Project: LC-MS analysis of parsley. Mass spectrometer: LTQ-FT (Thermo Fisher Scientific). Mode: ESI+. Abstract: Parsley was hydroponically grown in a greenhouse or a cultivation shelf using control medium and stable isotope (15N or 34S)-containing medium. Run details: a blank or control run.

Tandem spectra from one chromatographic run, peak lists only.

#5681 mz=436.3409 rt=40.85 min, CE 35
148.8712=6;391.1325=100;406.4299=5;417.9763=13

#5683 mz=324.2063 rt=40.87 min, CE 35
268.1712=100

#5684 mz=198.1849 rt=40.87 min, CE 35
69.0239=39;71.9935=16;79.0077=22;81.0353=47;83.0044=87;86.0632=26;92.9535=40;95.0161=45;96.9791=100;100.1044=30;107.0517=47;111.1006=25;114.0208=32;121.0415=51;125.0689=18;128.0145=25;156.8268=74;180.0670=31

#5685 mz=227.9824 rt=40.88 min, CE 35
186.8458=100

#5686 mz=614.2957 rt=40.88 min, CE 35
299.2791=8;367.3874=7;484.9344=6;500.7607=30;518.1421=63;536.9518=24;542.2790=15;568.1154=69;569.4952=25;577.8410=99;583.8217=9;588.0347=20;591.3615=12;595.3312=58;596.9065=100;604.7333=47;611.7972=18

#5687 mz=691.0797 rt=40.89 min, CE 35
288.8159=21;337.4116=100;476.8838=26;526.0367=24;627.3748=31;644.6046=25;647.2609=53;649.4361=33;650.0598=67;655.0982=41;655.9943=68;665.3157=25;669.3007=81;672.4152=52;673.3464=85;673.9611=83;678.9194=62

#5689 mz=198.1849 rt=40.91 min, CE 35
68.9436=47;72.0161=19;78.9942=22;80.9906=45;83.0217=100;86.0349=19;93.0555=44;94.9974=40;96.9690=89;100.0851=29;106.9849=54;111.1066=27;113.9408=29;121.0806=42;125.0702=22;128.0845=31;157.0000=75;180.1179=30

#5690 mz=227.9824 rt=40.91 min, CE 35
186.8825=100

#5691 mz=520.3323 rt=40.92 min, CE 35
503.3720=100

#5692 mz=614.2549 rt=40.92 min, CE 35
483.0689=7;535.4985=11;540.7803=7;545.3165=5;562.1702=25;568.0333=70;570.9218=25;572.8664=82;574.7973=20;578.0306=5;578.8043=5;586.4763=36;587.7462=6;595.9893=100;596.9484=16;598.2212=42;604.8023=29;611.4258=15

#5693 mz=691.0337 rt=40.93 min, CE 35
412.3071=42;502.3099=83;542.7102=69;629.6691=42;644.8625=32;646.9823=7;649.0453=31;654.7183=35;656.2189=14;662.6260=10;663.9280=84;668.5323=66;673.1479=100

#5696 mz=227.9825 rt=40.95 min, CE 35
186.9637=100

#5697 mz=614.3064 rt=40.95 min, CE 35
244.7848=24;267.3094=54;358.9718=14;486.9667=44;493.4619=52;495.6933=12;539.9108=18;567.9309=18;570.2906=48;572.5510=20;577.9859=18;584.9593=33;586.0613=41;586.9189=39;587.8583=11;595.6627=100;596.6226=86;597.6649=90

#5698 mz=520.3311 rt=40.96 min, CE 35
502.7067=13;503.4451=100

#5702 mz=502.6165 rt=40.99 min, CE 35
177.0275=11;234.0966=11;262.9892=8;384.1024=12;407.1870=13;416.8867=36;442.4677=59;445.3790=9;456.9781=51;460.0745=54;461.1913=41;467.1072=15;472.0652=13;475.0245=15;484.3377=80;485.3446=100;492.7149=42;500.9538=13

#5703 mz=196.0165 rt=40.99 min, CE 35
89.0444=7;133.1617=4;137.9844=100;139.0438=15;151.9441=5;154.9413=66;175.2155=6;178.1201=9

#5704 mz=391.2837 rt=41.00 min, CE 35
149.0402=100;150.1110=57;167.1206=59;168.1194=22;225.2674=11;279.0264=73;280.0817=45;288.3135=13;311.0406=15;314.2104=10;329.1589=15;342.8457=11;345.7242=8;347.1665=12;350.7249=31;366.8831=16;374.1090=33;375.2957=13

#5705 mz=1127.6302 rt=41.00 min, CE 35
996.1166=72;1097.3682=61;1109.3721=100

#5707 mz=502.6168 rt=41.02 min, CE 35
281.0233=22;317.8399=7;390.9596=30;391.6954=7;412.9802=12;415.0748=100;420.7709=10;432.8584=11;441.0279=9;443.2430=13;460.3596=22;461.0897=29;462.2451=25;467.1136=29;477.8874=48;482.0625=14;484.0622=46;485.1083=86

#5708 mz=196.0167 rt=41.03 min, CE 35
88.9113=4;133.0148=5;138.0042=100;139.0754=8;151.0601=4;151.9940=8;154.9846=67;177.2188=5

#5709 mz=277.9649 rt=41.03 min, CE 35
146.9598=4;215.0170=7;235.2325=100;236.8749=98;250.2640=7;259.1527=20;260.2513=21

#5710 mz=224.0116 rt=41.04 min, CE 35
153.0416=8;180.0842=4;183.0210=100;205.1369=9;206.1104=7;207.0472=18;208.1285=4

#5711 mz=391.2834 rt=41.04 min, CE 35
149.0210=100;150.0598=57;166.9785=15;168.1256=10;215.1698=4;261.2948=15;278.7925=6;279.9501=17;292.3432=5;306.6769=5;335.8373=15;337.0226=4;351.0313=15;356.4113=6;369.1130=5;373.9787=13;376.1194=5

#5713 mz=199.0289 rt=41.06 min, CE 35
69.0503=8;81.0013=10;83.0021=17;92.9842=11;95.0404=9;96.9554=18;99.9690=7;106.9699=8;111.0325=10;114.0047=6;121.0033=13;125.0323=4;127.9886=5;157.9221=100;181.1211=6

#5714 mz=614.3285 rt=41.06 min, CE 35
357.1315=26;389.2877=19;459.0391=28;463.1276=39;499.4434=13;527.6291=71;533.8530=24;536.1647=40;555.3269=53;561.8420=34;566.1795=20;567.5422=48;569.0809=14;572.8709=16;586.2327=14;596.1384=100;597.4067=31

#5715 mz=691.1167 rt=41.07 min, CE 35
524.1064=21;564.4639=23;574.1699=18;576.3583=31;611.6451=34;629.2181=28;629.8785=15;631.0322=36;645.1730=17;647.3468=30;654.7750=49;655.9443=21;660.8992=16;664.1358=100;670.0547=33;672.9793=58;673.8188=18;675.5108=20

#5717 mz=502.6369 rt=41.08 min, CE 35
236.0949=13;281.2148=31;381.0858=16;390.0837=53;395.0728=23;434.9035=16;451.1139=10;457.3595=17;459.4595=16;460.9759=23;464.9635=14;474.9642=11;479.9030=100;484.1824=94;484.9007=56;485.5167=31;492.9308=65;494.2400=73

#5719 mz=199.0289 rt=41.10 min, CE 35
67.0877=5;68.9909=10;72.1052=5;78.9988=5;81.0070=9;82.9528=21;86.0424=5;93.0908=9;95.0586=10;97.1066=19;100.0523=7;107.0218=11;111.1391=11;114.1359=6;121.0045=12;158.0145=100;181.0631=6

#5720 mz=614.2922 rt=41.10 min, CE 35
201.0084=7;293.2153=13;295.6780=31;398.1379=21;406.1168=31;541.2359=24;541.9786=27;552.4350=5;567.9979=75;571.0661=8;572.6614=27;573.3791=5;587.3663=39;596.0457=100;597.1575=25;598.9354=24;600.0787=12

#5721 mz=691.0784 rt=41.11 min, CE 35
319.8615=7;604.4639=24;621.1476=28;644.6783=6;645.8615=41;649.6486=15;654.4247=19;655.0554=6;661.4280=5;665.5145=9;667.4011=34;672.9568=100;675.0790=38

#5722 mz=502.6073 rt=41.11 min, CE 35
171.1199=6;247.1179=7;307.2567=5;399.2601=13;417.0553=4;439.3727=14;443.1136=5;459.0326=9;461.1982=17;461.9495=23;466.1626=11;473.2004=21;476.5684=9;479.6539=5;482.3913=28;484.9453=100;488.1137=6;493.2357=64

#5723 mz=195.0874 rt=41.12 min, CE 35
88.9612=15;133.0546=16;138.0080=100;151.0986=7;153.9109=7;177.0966=10

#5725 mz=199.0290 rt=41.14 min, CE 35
67.0230=4;68.8795=8;78.9805=6;80.9976=10;83.0707=20;92.9594=9;95.0380=7;96.9059=20;100.0666=7;106.9579=12;111.0640=11;113.9985=7;120.9811=13;125.0918=4;128.1161=5;157.9048=100

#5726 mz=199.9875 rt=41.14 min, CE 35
158.8809=100

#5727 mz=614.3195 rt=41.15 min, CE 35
269.0995=26;360.1607=9;523.9995=30;543.8832=19;548.4661=27;550.5627=13;555.2010=15;560.5110=10;568.6368=42;572.8522=23;575.3643=39;577.4470=9;579.1206=12;586.7664=11;592.8920=40;596.0620=100;600.6863=13;610.3767=11

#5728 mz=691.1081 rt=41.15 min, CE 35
358.1595=8;581.3467=19;603.1766=51;604.7079=77;627.2774=44;635.0332=9;636.8658=60;644.6505=16;646.0669=19;647.3168=28;669.8430=77;672.3544=100;673.1946=68;673.8044=15;674.9876=53

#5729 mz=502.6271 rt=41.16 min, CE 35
307.3059=10;310.2718=13;315.0623=16;331.6829=5;367.8371=5;396.4890=11;415.0027=8;455.9498=12;457.1851=9;459.4032=14;460.7879=7;466.0387=9;474.8990=12;484.0124=17;485.0478=100;485.7928=22;486.9263=29;498.6948=9

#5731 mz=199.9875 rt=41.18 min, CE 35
158.8777=100

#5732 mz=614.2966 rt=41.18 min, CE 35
371.4081=21;420.3302=6;514.4167=13;551.9235=11;552.7380=7;567.7419=41;572.9813=27;578.4899=6;583.1238=40;584.2243=15;587.3277=66;588.8690=9;593.5198=23;595.6290=100;596.5596=6;599.9161=8

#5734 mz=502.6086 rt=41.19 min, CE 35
233.0023=15;270.9438=13;325.1502=19;336.3529=20;389.9511=36;455.9550=49;457.3834=18;458.2594=26;459.1391=32;460.6779=30;461.3248=20;473.4953=99;475.1263=19;482.9552=35;483.8062=52;484.5920=100;485.2596=43;488.2506=74

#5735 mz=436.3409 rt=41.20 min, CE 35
149.0042=10;374.2164=4;391.2639=100;395.0222=8;417.7189=7;418.8415=14

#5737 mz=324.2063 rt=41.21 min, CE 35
268.1672=100

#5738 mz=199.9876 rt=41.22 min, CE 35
158.8862=100

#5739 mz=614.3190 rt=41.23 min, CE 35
257.2478=20;286.9350=7;428.2364=7;441.2040=9;463.3132=12;548.4592=6;549.7067=9;568.0160=28;568.7567=15;572.8945=29;578.3488=11;586.1304=7;587.0195=5;596.0124=100;596.9036=20;597.7787=5;598.7535=6;603.4988=5

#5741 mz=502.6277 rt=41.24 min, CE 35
293.3360=6;308.3018=12;366.8973=15;416.0333=12;425.1494=8;443.8004=5;446.0532=8;455.5570=16;457.4439=30;458.9648=35;463.6552=9;476.9273=26;482.8545=5;484.2968=42;484.9926=100;485.7483=30;487.2712=34;487.9130=23

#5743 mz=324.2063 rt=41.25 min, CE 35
268.1654=100

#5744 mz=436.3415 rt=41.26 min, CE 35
149.0633=4;391.0050=100;413.7471=5;418.2327=7;419.1119=6

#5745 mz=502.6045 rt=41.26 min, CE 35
204.0349=40;373.9251=30;401.0527=16;414.9757=59;421.8428=40;441.2871=19;456.1591=26;456.9858=16;461.0950=59;466.2906=19;468.7047=97;473.0923=15;473.8607=19;474.9172=16;483.9156=100;485.2829=81;493.2751=100;494.1335=20

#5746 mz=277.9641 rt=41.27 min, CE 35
161.2012=4;192.0307=5;198.2163=5;231.1393=8;235.2188=98;236.7326=100;248.2556=5;255.0961=5;259.2834=15;260.0335=26

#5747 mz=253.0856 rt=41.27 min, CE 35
103.0887=12;133.1232=13;151.1179=85;171.1093=11;176.9169=14;182.1093=9;194.8957=18;197.1665=31;206.1634=21;207.0990=36;211.1255=15;211.9745=46;217.0880=15;225.1051=32;229.7615=15;234.9824=100;238.1212=21;240.8262=15

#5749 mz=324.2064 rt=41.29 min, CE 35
268.1522=100

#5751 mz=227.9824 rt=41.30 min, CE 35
186.9429=100;210.0696=4

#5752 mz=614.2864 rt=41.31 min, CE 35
400.9559=15;499.9750=18;514.1874=14;540.3236=19;541.7706=7;551.0947=13;555.1445=12;557.4578=19;568.0009=19;573.2894=5;575.9383=10;579.7669=20;589.3762=12;593.8679=9;596.1281=100;597.5394=8;603.6560=12;604.9483=8

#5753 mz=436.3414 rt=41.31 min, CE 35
390.4164=12;391.1361=100;418.0979=4;419.3892=5

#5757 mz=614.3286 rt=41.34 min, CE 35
273.1989=13;316.1851=20;412.1457=8;449.4340=7;475.2367=4;488.9859=25;540.8785=10;550.1774=14;551.2635=7;567.7922=19;577.9472=43;579.6358=43;585.0375=30;587.2004=7;594.0105=49;595.1369=17;596.0999=100;596.8365=37

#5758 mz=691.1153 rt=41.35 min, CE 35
351.3250=23;480.1326=20;553.9915=21;563.1102=30;611.6579=13;622.4155=88;647.9588=37;649.8453=9;654.6648=41;672.2276=44;672.9000=100;674.2972=54;680.4790=10

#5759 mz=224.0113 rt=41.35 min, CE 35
152.0083=10;153.1681=9;182.9102=100;200.8713=8;204.9696=5;207.0694=16;208.1164=10

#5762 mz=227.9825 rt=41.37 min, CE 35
186.9195=100;210.0181=4

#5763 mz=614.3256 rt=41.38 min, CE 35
357.2078=24;418.4028=44;452.1744=52;473.0526=58;515.3171=28;518.0753=24;527.2507=22;537.0482=21;553.2857=33;554.9589=6;567.9372=100;577.6318=37;578.6781=27;589.9938=11;595.7247=33;600.9380=56

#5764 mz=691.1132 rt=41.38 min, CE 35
323.2949=22;547.0396=39;573.1150=9;595.0295=9;605.5110=45;609.6241=17;611.3123=12;627.1251=16;630.9719=26;632.7942=12;633.7349=16;635.4445=24;636.3141=17;649.7581=40;662.8273=37;672.7089=100;673.3329=22;676.2387=16
